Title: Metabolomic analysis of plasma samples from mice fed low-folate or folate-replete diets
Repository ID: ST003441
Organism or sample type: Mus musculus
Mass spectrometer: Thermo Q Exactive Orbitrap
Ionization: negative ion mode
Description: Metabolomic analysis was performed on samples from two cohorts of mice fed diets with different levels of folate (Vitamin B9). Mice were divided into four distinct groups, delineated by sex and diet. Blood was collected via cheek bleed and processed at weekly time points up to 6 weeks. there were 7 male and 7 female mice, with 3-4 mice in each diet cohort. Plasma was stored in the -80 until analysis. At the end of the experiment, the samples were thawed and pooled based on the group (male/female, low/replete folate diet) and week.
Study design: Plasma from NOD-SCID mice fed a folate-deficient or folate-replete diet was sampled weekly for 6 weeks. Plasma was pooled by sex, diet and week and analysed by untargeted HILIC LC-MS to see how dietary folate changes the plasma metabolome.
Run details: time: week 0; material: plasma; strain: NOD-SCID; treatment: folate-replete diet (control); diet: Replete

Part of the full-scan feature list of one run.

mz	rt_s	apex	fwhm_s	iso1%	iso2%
190.051	338	1.0e5	21	-	-
189.058	338	8.6e4	13	-	-
195.906	338	7.5e4	5	-	-
241.145	338	4.1e4	32	-	-
324.095	338	3.0e4	9	-	-
304.053	339	3.2e5	16	-	-
168.051	339	1.9e5	376	-	-
349.954	339	1.4e5	13	-	-
162.023	339	6.8e4	16	-	-
194.940	339	6.0e4	43	-	-
186.078	339	5.1e4	20	-	-
354.038	339	5.0e4	28	-	-
470.010	339	4.5e4	93	-	-
137.108	339	4.3e4	5	-	-
204.914	339	4.0e4	36	-	-
214.833	340	2.1e5	67	-	-
89.014	340	1.3e5	10	-	-
426.931	340	1.2e5	17	-	-
367.965	340	1.1e5	14	-	-
173.046	340	8.4e4	96	-	-
207.078	340	8.2e4	15	-	-
140.072	340	7.5e4	56	-	-
159.030	340	6.9e4	27	-	-
314.983	340	4.1e4	8	-	-
71.014	341	1.8e5	21	-	-
365.968	341	1.4e5	17	-	-
465.055	341	1.1e5	9	-	-
231.069	341	1.0e5	14	-	-
341.176	341	7.5e4	24	-	-
252.965	341	6.4e4	13	-	-
255.047	341	6.1e4	9	-	-
128.997	341	5.7e4	47	-	-
479.221	341	5.7e4	7	-	-
245.104	341	5.5e4	30	-	-
116.960	341	3.7e4	178	-	-
336.899	342	3.5e5	30	-	-
290.094	342	2.9e5	13	22	29
161.046	342	2.6e5	16	-	-
289.986	342	2.5e5	14	-	-
194.869	342	2.4e5	217	-	-
101.025	342	2.1e5	22	-	-
223.799	342	2.0e5	46	-	-
283.165	342	1.8e5	13	-	-
444.942	342	1.4e5	16	-	-
136.101	342	1.2e5	12	-	-
226.969	342	1.0e5	15	-	-
335.903	342	9.6e4	38	-	-
215.054	342	9.4e4	17	-	-
133.032	342	8.7e4	17	-	-
142.088	342	7.5e4	15	-	-
84.009	342	6.1e4	13	-	-
396.866	342	6.0e4	54	-	-
198.865	342	5.6e4	13	-	-
237.006	342	5.5e4	21	-	-
179.956	342	5.5e4	7	-	-
319.028	342	5.1e4	13	-	-
96.009	342	5.0e4	57	-	-
272.973	344	3.5e5	17	-	-
369.068	344	3.1e5	12	-	-
187.051	344	2.7e5	15	-	-
253.039	344	2.5e5	16	-	-
386.082	344	2.2e5	14	-	-
375.024	344	2.2e5	14	-	-
324.167	344	1.9e5	13	-	-
347.957	344	1.9e5	16	-	-
192.002	344	1.8e5	15	-	-
113.025	344	1.2e5	20	-	-
231.049	344	1.2e5	10	-	-
619.302	344	1.2e5	6	-	-
368.071	344	1.0e5	13	-	-
216.831	344	9.0e4	30	-	-
144.046	344	8.3e4	26	-	-
399.075	344	7.9e4	16	-	-
187.033	345	3.5e5	10	-	-
114.937	345	3.0e5	200	-	-
125.900	345	1.7e5	10	-	-
187.110	345	1.2e5	13	-	-
350.950	345	1.1e5	10	-	-
211.009	345	9.4e4	10	-	-
131.085	345	9.1e4	16	-	-
177.958	345	8.8e4	15	-	-
245.115	345	8.8e4	12	-	-
368.961	345	7.7e4	14	-	-
148.991	345	6.9e4	15	-	-
381.204	345	6.9e4	14	-	-
90.954	345	6.2e4	28	-	-
925.717	345	6.1e4	17	-	-
235.122	345	4.8e4	39	-	-
188.093	346	1.9e5	20	-	-
221.801	346	1.3e5	48	-	-
133.087	346	1.0e5	22	-	-
188.041	346	7.2e4	15	-	-
183.103	346	5.3e4	80	-	-
114.024	347	2.1e5	16	-	-
143.035	347	9.6e4	24	-	-
162.961	347	6.9e4	72	-	-
172.019	347	6.8e4	14	-	-
242.102	347	6.2e4	16	-	-
261.079	347	5.7e4	16	-	-
134.047	347	4.6e4	13	-	-
826.742	348	2.5e5	29	-	-
196.867	348	2.3e5	211	-	-
330.943	348	1.2e5	19	-	-
302.061	348	1.1e5	17	-	-
300.113	348	9.1e4	15	-	-
235.083	348	7.3e4	9	-	-
223.134	348	6.1e4	9	-	-
114.937	349	3.0e5	106	-	-
297.047	349	1.6e5	26	-	-
116.935	349	1.4e5	307	-	-
187.112	349	1.0e5	8	-	-
200.062	349	9.8e4	9	-	-
167.108	349	4.4e4	169	-	-
89.029	350	3.4e5	17	-	-
243.124	350	1.7e5	29	-	-
73.030	350	1.7e5	30	-	-
475.022	350	7.7e4	21	-	-
282.252	350	6.8e4	20	-	-
895.596	350	5.0e4	66	-	-
158.083	350	4.8e4	19	-	-
155.083	350	3.5e4	156	-	-
201.058	352	3.5e5	13	-	-
280.904	352	9.5e4	32	-	-
833.523	352	5.1e4	8	-	-
204.982	352	4.9e4	12	-	-
297.244	352	4.5e4	51	-	-
174.078	353	1.1e5	23	-	-
200.105	353	7.8e4	16	-	-
213.114	353	5.7e4	7	-	-
868.575	353	5.6e4	32	-	-
149.010	353	4.1e4	11	-	-
323.136	353	3.8e4	20	-	-
203.870	353	3.7e4	24	-	-
331.068	354	6.5e4	11	-	-
270.102	354	5.7e4	16	-	-
188.940	354	5.5e4	25	-	-
699.501	354	5.3e4	14	-	-
112.052	354	4.6e4	118	-	-
619.304	354	3.8e4	14	-	-
312.012	354	3.1e4	19	-	-
251.033	355	3.1e4	12	-	-
273.077	356	8.0e4	12	-	-
239.060	356	4.3e4	149	-	-
99.045	356	3.8e4	143	-	-
107.050	356	3.5e4	8	-	-
187.073	356	3.4e4	7	-	-
296.764	356	3.3e4	20	-	-
150.002	356	3.2e4	26	-	-
235.954	357	2.2e5	15	-	-
313.932	357	1.5e5	15	-	-
146.966	357	1.1e5	8	-	-
159.887	357	9.8e4	15	-	-
94.983	357	9.0e4	9	-	-
134.973	357	3.6e4	22	-	-
194.046	359	1.4e5	21	-	-
332.122	359	3.4e4	14	-	-
150.921	360	4.5e4	19	-	-
215.066	360	3.9e4	12	-	-
671.469	360	3.8e4	8	-	-
161.885	360	3.7e4	15	-	-
764.570	360	3.1e4	85	-	-
169.124	361	3.8e4	167	-	-
619.053	361	3.1e4	5	99	-
822.582	363	4.9e4	70	-	-
357.179	365	3.4e4	24	-	-
152.003	366	3.4e5	17	-	-
130.092	366	5.6e4	13	-	-
330.070	366	4.3e4	14	-	-
235.040	366	3.5e4	15	-	-
125.900	367	1.7e5	34	-	-
116.036	368	2.0e5	15	-	-
304.053	368	1.3e5	13	-	-
130.083	368	5.9e4	18	-	-
130.093	368	5.7e4	13	-	-
128.072	368	4.0e4	22	-	-
311.071	368	3.7e4	13	-	-
130.084	369	7.3e4	11	-	-
343.065	369	5.8e4	13	-	-
181.037	369	5.5e4	18	-	-
329.049	369	5.0e4	15	-	-
277.145	369	4.9e4	135	-	-
136.035	369	4.6e4	17	-	-
122.073	369	4.3e4	18	-	-
231.124	369	4.1e4	17	-	-
157.014	369	3.5e4	18	-	-
267.063	369	3.5e4	9	-	-
275.936	369	3.2e4	28	-	-
169.099	370	2.9e5	367	-	-
173.010	370	8.8e4	22	-	-
154.063	370	4.6e4	18	-	-
74.025	370	4.4e4	33	-	-
470.010	370	4.1e4	31	-	-
116.072	372	3.6e5	15	-	-
178.073	372	1.4e5	13	-	-
406.136	372	6.3e4	11	-	-
868.982	372	3.3e4	9	-	-
243.136	373	5.5e4	24	-	-
169.018	373	5.2e4	13	-	-
140.083	373	4.0e4	16	-	-
160.062	374	1.7e5	18	-	-
230.115	374	1.6e5	17	-	-
449.026	374	9.5e4	20	-	-
478.162	374	8.6e4	17	-	-
184.073	374	7.4e4	14	-	-
268.071	374	3.8e4	18	-	-
170.102	374	3.4e4	31	-	-
345.013	374	3.3e4	16	-	-
267.068	375	5.0e4	17	-	-
203.092	375	4.8e4	7	-	-
535.155	375	3.0e4	8	-	-
134.049	376	2.4e5	6	-	-
320.163	376	8.1e4	12	-	-
297.769	376	5.3e4	16	-	-
858.529	376	3.7e4	56	-	-
215.838	377	3.0e5	12	-	-
217.084	377	7.8e4	15	-	-
493.147	377	7.2e4	11	-	-
145.015	377	6.5e4	12	-	-
223.009	377	5.9e4	16	-	-
316.740	377	5.7e4	11	-	-
396.117	377	4.4e4	8	-	-
133.051	377	3.9e4	9	-	-
206.838	377	3.7e4	11	-	-
313.737	377	3.4e4	8	-	-
225.089	377	3.3e4	18	-	-
224.804	379	1.7e5	13	-	-
217.836	379	1.1e5	13	-	-
226.802	379	1.1e5	13	-	-
319.078	379	6.6e4	20	-	-
332.028	379	6.5e4	19	-	-
272.884	379	5.0e4	71	-	-
347.147	379	4.6e4	20	-	-
315.735	379	4.5e4	9	-	-
295.131	379	3.4e4	31	-	-
359.133	379	3.3e4	11	-	-
267.036	379	3.2e4	13	-	-
126.905	380	3.6e5	13	-	-
300.987	380	9.9e4	12	-	-
295.771	380	6.6e4	11	-	-
188.037	380	6.0e4	22	-	-
211.098	380	5.6e4	147	-	-
303.998	380	4.4e4	16	-	-
348.023	380	4.2e4	14	-	-
175.062	380	3.6e4	24	-	-
134.049	381	3.2e5	11	-	-
203.092	381	9.0e4	14	-	-
303.001	381	7.3e4	13	-	-
150.018	381	6.6e4	15	-	-
190.073	381	6.6e4	15	-	-
100.041	381	6.4e4	20	-	-
170.083	381	5.3e4	139	-	-
121.041	381	4.3e4	20	-	-
859.539	381	4.2e4	59	-	-
325.092	381	4.2e4	19	-	-
153.055	381	3.6e4	15	-	-
177.093	381	3.4e4	149	-	-
195.906	381	3.1e4	27	-	-
988.684	381	3.1e4	9	-	-
354.108	382	1.4e5	13	-	-
203.075	382	1.2e5	18	-	-
392.127	382	1.0e5	22	-	-
253.020	382	5.2e4	20	-	-
339.124	382	4.8e4	14	-	-
203.071	382	4.3e4	11	-	-
308.015	382	4.2e4	19	-	-
318.998	382	3.8e4	11	-	-
176.057	382	3.1e4	20	-	-
226.068	383	1.0e5	22	-	-
131.010	383	6.6e4	14	-	-
142.999	383	6.1e4	19	-	-
156.054	383	5.6e4	16	-	-
271.083	383	5.3e4	18	-	-
299.069	383	5.0e4	14	-	-
173.082	383	3.9e4	95	-	-
465.306	383	3.9e4	58	-	-
203.160	383	3.6e4	11	-	-
381.977	383	3.5e4	20	-	-
203.067	383	3.1e4	8	-	-
886.560	385	2.0e5	139	-	-
265.120	385	1.9e5	18	-	-
328.024	385	1.8e5	22	-	-
142.067	385	1.6e5	19	-	-
136.864	385	1.5e5	120	-	-
374.117	385	1.4e5	18	19	-
150.040	385	1.3e5	15	-	-
241.039	385	1.2e5	20	-	-
379.979	385	9.7e4	16	-	-
857.526	385	7.9e4	136	-	-
324.006	385	6.1e4	26	-	-
323.009	385	5.9e4	25	-	-
463.089	385	4.8e4	18	-	-
403.045	385	4.7e4	18	-	-
361.969	385	4.5e4	16	-	-
419.012	385	3.7e4	104	-	-
440.874	385	3.6e4	52	-	-
135.971	385	3.6e4	101	-	-
181.088	385	3.6e4	153	-	-
226.109	385	3.5e4	133	-	-
960.652	385	3.1e4	13	-	-
625.262	385	3.0e4	11	-	-
130.067	385	3.0e4	19	-	-
204.081	386	1.0e5	14	-	-
330.998	386	1.0e5	24	-	-
445.130	386	9.6e4	12	-	-
159.093	386	9.4e4	15	-	-
162.078	386	8.9e4	14	-	-
324.073	386	8.6e4	15	-	-
451.138	386	8.0e4	18	-	-
640.246	386	7.3e4	14	37	-
437.016	386	6.8e4	19	-	-
655.229	386	6.8e4	11	-	-
380.907	386	4.5e4	46	-	-
281.151	386	4.1e4	52	-	-
213.187	386	4.0e4	164	-	-
461.161	386	3.8e4	146	-	-
399.988	386	3.4e4	24	-	-
596.124	386	3.2e4	12	-	-
150.002	386	3.0e4	42	-	-
140.987	387	1.3e5	14	-	-
407.174	387	1.0e5	11	-	-
380.131	387	5.3e4	17	-	-
352.108	387	5.0e4	15	-	-
484.994	387	4.8e4	22	-	-
259.119	387	4.0e4	28	-	-
320.063	387	3.9e4	13	-	-
325.185	387	3.6e4	120	-	-
186.057	387	3.5e4	12	-	-
455.026	388	9.6e4	19	33	-
203.542	388	4.6e4	19	-	-
338.053	388	4.0e4	14	-	-
414.109	388	3.6e4	28	-	-
203.007	388	3.2e4	16	-	-
253.051	389	5.3e4	15	-	-
281.032	389	4.7e4	25	-	-
300.146	389	3.5e4	24	-	-
265.058	390	1.7e5	26	19	-
319.068	390	5.7e4	13	-	-
241.109	390	4.4e4	30	-	-
340.132	390	3.7e4	9	-	-
254.104	390	3.7e4	39	-	-
386.183	392	3.1e4	52	-	-
100.053	392	3.1e4	20	-	-
136.041	393	1.8e5	15	-	-
206.047	393	1.7e5	74	-	-
107.934	393	1.4e5	234	-	-
411.091	393	8.7e4	35	-	-
154.052	393	6.4e4	22	-	-
182.013	393	6.1e4	14	-	-
331.030	393	5.0e4	31	-	-
513.319	394	7.7e4	24	-	-
310.098	394	7.5e4	17	-	-
205.090	394	4.1e4	8	-	-
141.003	394	3.5e4	53	-	-
273.062	394	3.2e4	13	-	-
219.172	395	3.9e4	68	-	-
433.115	396	2.6e5	19	26	-
173.540	396	8.5e4	21	-	-
185.119	396	4.0e4	60	-	-
297.918	398	3.3e4	71	-	-
89.026	398	3.2e4	23	-	-
370.870	398	3.1e4	13	-	-
317.996	399	6.9e4	11	-	-
395.974	399	4.2e4	11	-	-
188.093	399	4.0e4	23	-	-
439.016	399	3.6e4	13	-	-
194.058	400	2.1e5	13	-	-
150.068	400	1.1e5	13	-	-
467.142	400	5.0e4	25	-	-
343.993	400	4.8e4	11	-	-
361.039	400	4.5e4	12	-	-
350.084	400	3.1e4	18	-	-
126.020	401	2.7e5	13	-	-
242.079	401	1.9e5	15	-	-
127.052	401	4.9e4	37	-	-
183.030	401	4.8e4	18	-	-
145.062	401	3.9e4	13	-	-
159.078	401	3.7e4	15	-	-
182.046	401	3.2e4	19	-	-
249.008	402	7.5e4	15	-	-
305.071	402	7.0e4	15	-	-
169.062	402	4.1e4	20	-	-
82.030	402	4.0e4	23	-	-
370.070	402	3.8e4	24	-	-
140.011	402	3.3e4	18	-	-
186.018	404	3.1e4	17	-	-
187.025	405	5.4e4	23	-	-
296.764	405	4.3e4	55	-	-
265.094	405	3.0e4	30	-	-
308.078	406	2.5e5	15	16	-
180.053	406	8.3e4	14	-	-
96.985	406	4.4e4	163	-	-
226.036	406	4.4e4	18	-	-
286.130	406	3.6e4	28	-	-
396.975	406	3.4e4	14	-	-
250.037	407	3.4e4	64	-	-
223.029	408	3.1e5	17	-	-
327.131	408	1.5e5	11	-	-
231.124	408	1.5e5	19	18	-
160.992	408	5.4e4	13	-	-
267.035	408	5.1e4	17	-	-
